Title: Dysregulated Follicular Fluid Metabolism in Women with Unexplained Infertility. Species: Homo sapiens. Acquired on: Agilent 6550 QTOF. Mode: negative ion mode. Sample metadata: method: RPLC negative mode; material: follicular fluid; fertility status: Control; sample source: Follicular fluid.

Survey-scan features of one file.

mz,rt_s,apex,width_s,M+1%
320.737,10,2.6e2,4,-
198.942,11,6.7e2,8,-
252.936,13,5.0e2,19,-
356.914,13,3.3e2,12,-
222.920,13,3.1e2,9,-
202.799,14,5.6e2,11,-
162.016,14,5.5e2,37,-
258.814,14,5.4e2,23,-
220.979,14,5.2e2,7,-
129.884,14,4.8e2,8,-
246.993,14,3.0e2,7,-
317.824,15,4.1e2,14,-
209.826,15,3.7e2,10,-
262.776,16,7.7e2,39,-
270.790,16,4.1e2,12,-
286.874,16,3.1e2,9,-
163.834,19,1.0e3,10,-
155.861,20,1.3e3,52,-
168.945,20,9.0e2,47,-
130.921,20,5.6e2,23,-
288.871,20,3.5e2,8,-
224.992,20,3.0e2,9,-
256.763,21,4.4e2,12,-
202.956,21,4.3e2,10,-
178.975,22,7.0e2,14,-
236.992,22,5.5e2,20,-
190.886,22,4.0e2,9,-
252.896,22,3.2e2,14,-
198.998,23,3.6e2,7,-
172.922,24,1.2e3,38,-
180.985,24,7.0e2,19,-
192.882,24,5.5e2,20,-
176.913,24,4.6e2,41,-
170.828,24,4.1e2,12,-
226.988,24,3.5e2,16,-
332.912,24,2.9e2,9,-
176.827,25,6.0e2,6,-
202.797,25,5.1e2,21,-
152.974,25,5.1e2,19,-
280.977,25,4.6e2,19,-
186.991,25,4.0e2,16,-
210.837,25,3.9e2,23,-
263.846,26,3.9e2,14,-
163.836,27,1.2e3,25,-
156.946,27,1.1e3,11,-
255.224,27,1.0e3,15,-
228.985,27,3.3e2,10,-
228.956,28,8.2e2,9,-
260.926,28,4.1e2,10,-
220.920,30,7.3e2,18,-
236.892,30,4.6e2,7,-
310.908,30,3.0e2,10,-
212.890,31,3.1e2,6,-
158.839,32,1.6e3,11,-
154.955,32,9.1e2,38,-
254.936,32,4.6e2,16,-
238.888,32,2.9e2,9,-
157.858,33,9.4e2,52,-
264.772,33,5.9e2,8,-
154.989,33,5.5e2,15,-
187.868,33,4.2e2,25,-
214.922,33,3.9e2,29,-
222.842,33,3.6e2,7,-
103.916,33,3.0e2,12,-
218.925,34,7.7e2,31,-
162.013,34,4.7e2,15,-
142.989,34,4.2e2,29,-
317.825,34,3.5e2,9,-
182.950,35,8.6e2,14,-
158.915,35,6.6e2,5,-
143.878,35,6.2e2,7,-
209.829,35,4.4e2,14,-
280.933,36,5.8e2,40,-
192.985,37,7.4e2,24,-
210.945,37,5.4e2,13,-
265.845,37,5.0e2,21,-
114.930,37,4.7e2,23,-
254.932,37,4.3e2,18,-
121.026,37,3.2e2,8,-
198.945,38,8.7e2,18,-
306.932,38,4.2e2,15,-
250.897,38,3.8e2,12,-
256.763,38,3.4e2,9,-
208.897,39,7.4e2,26,-
200.800,40,1.6e3,8,-
154.943,40,7.8e2,7,-
190.887,40,3.8e2,17,-
254.982,42,4.9e2,14,-
218.982,42,4.4e2,19,-
229.868,42,3.9e2,10,-
253.822,42,3.7e2,11,-
308.989,42,3.2e2,8,-
154.987,43,4.8e2,12,-
262.988,43,4.1e2,16,-
115.914,43,4.0e2,11,-
346.884,44,8.5e2,39,-
348.881,44,5.3e2,12,-
228.988,44,4.1e2,9,-
220.980,44,3.9e2,11,-
286.874,44,3.6e2,9,-
158.947,44,3.1e2,9,-
242.979,45,5.6e2,9,-
212.891,45,4.9e2,6,-
258.916,45,4.3e2,13,-
182.950,46,6.8e2,14,-
178.972,46,6.6e2,18,-
300.988,47,3.7e2,5,-
202.956,47,3.4e2,13,-
198.948,48,9.7e2,8,-
162.995,48,7.1e2,22,-
130.988,48,6.5e2,24,-
204.985,48,6.1e2,37,-
153.864,49,1.8e3,48,-
283.259,49,8.1e2,6,-
228.955,49,4.9e2,12,-
270.794,49,4.7e2,16,-
216.985,49,4.1e2,7,-
200.798,50,1.5e3,17,-
176.832,50,6.6e2,32,-
186.994,50,3.3e2,9,-
135.892,51,6.4e2,44,-
280.979,51,3.4e2,8,-
254.938,51,3.4e2,8,-
220.922,52,9.7e2,14,-
163.832,52,9.2e2,6,-
180.984,52,7.2e2,22,-
158.917,52,6.2e2,11,-
117.924,54,7.9e2,6,-
296.904,54,5.7e2,26,-
165.832,54,4.9e2,15,-
143.860,54,3.9e2,13,-
158.888,59,1.9e3,8,-
278.820,69,3.3e3,25,-
486.886,72,3.4e3,21,-
474.905,72,2.7e3,16,-
474.944,72,2.4e3,16,-
203.014,72,2.4e3,23,-
532.866,72,1.4e3,26,-
124.003,72,1.4e3,21,-
129.050,75,3.1e3,18,-
130.081,75,2.7e3,20,-
313.010,75,2.4e3,21,-
127.046,75,2.3e3,13,-
363.026,75,2.1e3,18,-
173.096,75,1.9e3,20,-
370.972,75,1.4e3,18,-
164.066,81,3.1e3,14,-
563.119,81,1.9e3,20,-
623.079,81,1.4e3,14,-
188.997,81,1.3e3,24,-
565.121,81,1.3e3,21,-
121.025,81,8.6e2,30,-
347.070,81,8.5e2,18,-
242.982,81,7.4e2,52,-
178.045,81,7.0e2,25,-
346.984,85,2.0e3,25,-
494.928,85,1.9e3,12,-
137.020,85,1.1e3,22,-
234.852,89,3.3e3,31,-
360.999,89,2.4e3,25,-
201.097,89,2.2e3,27,-
348.981,89,1.6e3,26,-
181.049,89,1.2e3,24,-
379.015,89,1.1e3,15,-
444.975,89,9.9e2,18,-
294.808,89,9.7e2,30,-
118.937,89,8.7e2,18,-
350.770,89,6.6e2,18,-
230.951,89,5.2e2,19,-
230.982,89,5.2e2,18,-
354.766,89,4.3e2,15,-
236.850,91,2.5e3,23,-
179.835,91,1.7e3,16,-
187.000,91,1.3e3,15,-
140.914,91,8.6e2,58,-
236.907,91,7.6e2,8,-
192.985,91,6.6e2,20,-
130.988,91,6.4e2,42,-
143.863,91,5.4e2,8,-
174.951,92,1.4e3,54,-
422.983,92,1.4e3,30,-
255.227,92,9.0e2,35,-
424.987,92,8.5e2,18,-
281.063,92,8.4e2,20,-
446.973,92,7.6e2,10,-
103.916,92,6.6e2,20,-
387.008,92,5.5e2,12,-
336.852,92,5.4e2,7,-
484.982,92,4.9e2,10,-
185.870,92,4.3e2,30,-
236.972,92,4.0e2,31,-
378.777,92,3.6e2,11,-
288.786,92,3.6e2,10,-
176.895,93,2.9e3,24,-
192.868,93,3.6e2,11,-
339.007,97,6.4e2,15,-
274.862,97,6.3e2,22,-
141.864,97,6.2e2,20,-
202.798,97,5.9e2,11,-
156.911,98,2.5e3,30,-
180.908,98,7.3e2,30,-
126.900,98,5.2e2,11,-
260.780,98,4.7e2,12,-
340.998,98,4.5e2,11,-
314.808,98,4.4e2,18,-
240.087,98,4.1e2,11,-
263.845,98,3.5e2,10,-
178.891,100,1.2e3,27,-
186.852,100,1.1e3,41,-
254.850,100,1.1e3,19,-
236.902,100,9.3e2,10,-
312.811,100,7.0e2,30,-
167.832,100,4.5e2,26,-
330.914,101,6.8e2,13,-
206.855,101,6.7e2,31,-
288.793,101,6.4e2,19,-
314.875,101,6.2e2,11,-
222.835,101,5.4e2,29,-
222.884,101,4.5e2,19,-
354.773,101,4.1e2,14,-
131.886,101,3.9e2,7,-
160.911,102,7.5e2,6,-
322.987,102,3.6e2,10,-
228.836,103,2.1e3,41,-
115.917,103,6.4e2,20,-
178.969,103,5.3e2,7,-
159.851,103,5.2e2,13,-
209.829,103,4.6e2,63,-
135.894,103,4.0e2,22,-
280.979,103,3.9e2,8,-
223.830,104,9.5e2,15,-
238.870,104,8.7e2,10,-
312.874,104,8.1e2,11,-
314.872,104,7.3e2,46,-
146.982,104,6.0e2,26,-
230.833,105,1.6e3,27,-
177.840,105,9.9e2,41,-
256.816,105,7.9e2,40,-
218.925,105,5.3e2,26,-
210.945,105,4.9e2,17,-
286.796,105,4.8e2,27,-
114.930,105,4.3e2,21,-
212.870,107,7.5e2,13,-
188.850,107,5.8e2,36,-
252.876,107,5.4e2,19,-
336.850,107,5.2e2,10,-
165.016,107,4.1e2,8,-
138.856,107,3.1e2,15,-
172.876,108,2.1e3,40,-
182.949,108,8.5e2,19,-
137.019,108,4.4e2,14,-
296.901,108,3.6e2,7,-
148.946,108,3.6e2,25,-
136.859,109,1.7e3,22,-
174.917,109,1.0e3,21,-
141.868,109,8.4e2,13,-
208.841,109,6.0e2,15,-
188.846,109,4.4e2,9,-
308.989,109,3.6e2,8,-
156.890,111,3.2e3,420,-
158.888,111,9.0e2,145,-
215.027,111,8.9e2,16,-
192.926,111,4.5e2,13,-
206.820,111,3.6e2,18,-
312.878,112,9.0e2,16,-
254.982,112,7.6e2,28,-
194.922,112,4.8e2,18,-
210.894,112,4.2e2,22,-
228.985,112,3.9e2,12,-
193.082,112,3.7e2,25,-
172.832,113,3.3e3,40,-
138.915,113,8.2e2,69,-
162.996,113,5.7e2,27,-
158.916,113,5.5e2,17,-
202.798,113,5.2e2,8,-
220.980,113,4.4e2,47,-
187.868,113,4.2e2,17,-
174.831,115,2.8e3,35,17
141.886,115,1.3e3,39,-
306.993,115,5.5e2,15,-
253.820,115,5.1e2,26,-
129.889,115,3.2e2,16,-
168.037,116,9.3e2,20,-
152.977,116,5.9e2,15,-
116.031,116,5.8e2,19,-
279.850,116,5.1e2,20,-
354.054,119,2.0e3,18,-
159.840,119,5.4e2,17,-
277.815,119,3.6e2,10,-
112.899,119,3.3e2,21,-
157.858,120,1.0e3,79,-
172.953,120,7.8e2,62,-
180.982,120,6.8e2,8,-
409.978,120,6.2e2,17,-
494.185,120,5.5e2,12,-
173.835,120,5.0e2,13,-
412.013,120,4.6e2,15,-
363.000,120,4.5e2,14,-
302.092,121,2.0e3,19,-
172.873,121,1.2e3,14,-
217.839,121,7.5e2,19,-
234.923,121,6.6e2,41,-
352.020,121,6.2e2,13,-
159.855,121,6.1e2,46,-
230.949,121,5.5e2,23,-
154.989,121,4.6e2,15,-
467.936,121,4.6e2,15,-
248.989,121,4.2e2,21,-
294.804,121,4.2e2,16,-
132.915,121,3.9e2,16,-
181.891,121,3.8e2,15,-
276.988,121,3.1e2,14,-
216.906,123,9.6e2,10,-
407.980,123,5.8e2,18,-
226.987,123,3.9e2,17,-
214.988,123,3.6e2,24,-
126.899,123,3.1e2,12,-
334.989,123,2.7e2,5,-
255.225,124,8.0e2,9,-
186.849,124,5.9e2,11,-
202.956,124,5.4e2,13,-
254.937,124,3.3e2,12,-
236.900,125,7.6e2,22,-
258.812,125,6.3e2,28,-
178.891,125,3.9e2,23,-
184.944,127,8.3e2,55,-
217.846,127,7.9e2,39,-
270.903,127,6.5e2,30,-
265.843,127,5.1e2,14,-
220.840,128,9.8e2,95,-
260.869,128,6.3e2,15,-
210.896,128,5.2e2,6,-
317.824,128,4.7e2,26,-
165.835,128,4.6e2,28,-
135.891,128,4.5e2,13,-
244.979,128,3.8e2,15,-
232.924,130,6.3e2,13,-
270.790,130,4.7e2,23,-
256.763,130,3.3e2,11,-
223.833,131,1.3e3,35,-
185.869,131,5.1e2,20,-
204.820,131,5.0e2,38,-
268.909,131,4.5e2,16,-
184.870,132,1.5e3,78,-
174.916,132,1.2e3,11,-
142.946,132,6.7e2,61,-
258.815,134,5.5e2,26,-
127.866,134,5.3e2,52,-
280.978,134,4.8e2,6,-
208.900,134,4.8e2,20,-
167.831,134,4.2e2,24,-
156.950,135,8.8e2,51,-
264.775,135,7.6e2,77,-
204.985,135,5.4e2,11,-
162.015,135,5.1e2,42,-
356.982,136,4.8e2,6,-
206.857,136,4.3e2,19,-
270.902,137,1.1e3,44,-
141.867,137,6.9e2,29,-
218.985,137,4.7e2,5,-
261.807,137,4.4e2,22,-
114.930,137,3.9e2,17,-
202.824,137,3.6e2,6,-
168.944,138,7.7e2,109,-
220.921,138,7.4e2,32,-
280.933,138,6.2e2,21,-
130.989,138,5.0e2,14,-
279.852,138,3.6e2,12,-
215.024,138,3.6e2,6,-
156.952,139,1.6e3,5,-
191.014,139,5.7e2,9,-
312.875,140,6.6e2,25,-
208.929,140,6.1e2,48,-
230.952,140,5.5e2,35,-
296.988,140,4.7e2,10,-
132.918,140,3.8e2,13,-
208.897,142,5.8e2,14,-
270.794,142,5.0e2,13,-
170.985,142,4.1e2,28,-
125.869,143,6.9e2,70,-
148.946,143,5.4e2,11,-
246.918,143,5.2e2,13,-
160.911,143,5.0e2,37,-
146.983,143,5.0e2,30,-
210.836,143,5.0e2,29,-
217.843,144,6.5e2,34,-
266.793,144,5.0e2,15,-
300.985,144,3.9e2,5,-
361.003,144,3.7e2,16,-
200.916,147,8.4e2,59,-
158.916,147,6.0e2,28,-
208.849,147,4.1e2,13,-
115.913,147,4.0e2,13,-
308.991,147,3.8e2,13,-
332.911,147,3.0e2,9,-
243.028,148,5.8e2,25,-
228.956,148,5.4e2,9,-
192.927,148,5.4e2,42,-
236.852,148,4.5e2,9,-
362.990,148,3.7e2,6,-
